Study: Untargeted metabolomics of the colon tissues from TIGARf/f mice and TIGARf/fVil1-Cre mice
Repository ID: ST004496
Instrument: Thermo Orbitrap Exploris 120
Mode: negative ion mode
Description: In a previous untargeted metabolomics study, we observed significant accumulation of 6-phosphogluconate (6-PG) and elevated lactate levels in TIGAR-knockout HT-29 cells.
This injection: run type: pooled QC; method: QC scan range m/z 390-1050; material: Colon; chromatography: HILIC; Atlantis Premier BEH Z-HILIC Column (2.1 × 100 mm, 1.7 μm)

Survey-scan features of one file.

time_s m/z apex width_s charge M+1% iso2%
326 524.9952 1.4e4 21 - - -
326 715.9352 1.1e4 18 - - -
326 446.9818 1.1e4 20 - - -
327 757.9483 4.0e4 23 - - -
327 678.9200 2.1e4 22 - - -
327 474.9782 2.0e4 21 - - -
327 691.9197 1.7e4 12 - - -
327 994.9644 1.6e4 11 - - -
327 760.9230 1.5e4 22 - - -
327 888.9217 1.1e4 11 - - -
327 545.0154 5.3e4 23 - - -
327 748.9571 3.3e4 22 - - -
327 709.0215 1.8e4 21 - - -
327 860.9372 1.5e4 13 - - -
327 773.9228 1.5e4 21 - - -
327 837.9838 1.4e4 20 - - -
327 606.9412 1.3e4 21 - - -
327 650.0124 1.2e4 11 - - -
328 444.9845 3.0e4 23 - - -
328 673.9757 2.0e4 21 - - -
328 942.9390 1.6e4 11 - - -
328 438.9667 1.4e4 22 - - -
328 751.9273 1.1e4 21 - - -
328 651.9833 3.9e4 22 - - -
328 465.9866 3.2e4 22 - - -
328 688.9461 2.7e4 21 - - -
328 606.9967 1.3e4 10 - - -
329 921.9541 2.0e4 22 - - -
329 755.9791 1.9e4 21 1 64 -
329 464.0154 1.4e4 21 - - -
329 711.9955 1.2e4 12 - - -
329 628.0224 1.1e4 21 - - -
330 547.9901 2.1e4 22 - - -
331 716.9539 1.8e4 20 - - -
331 634.9516 1.7e4 20 - - -
331 826.9514 1.3e4 21 - - -
332 521.0020 5.3e4 3 - - -
332 603.0055 5.1e4 3 - - -
332 685.0075 4.7e4 3 1 46 -
332 767.0100 3.1e4 3 - - -
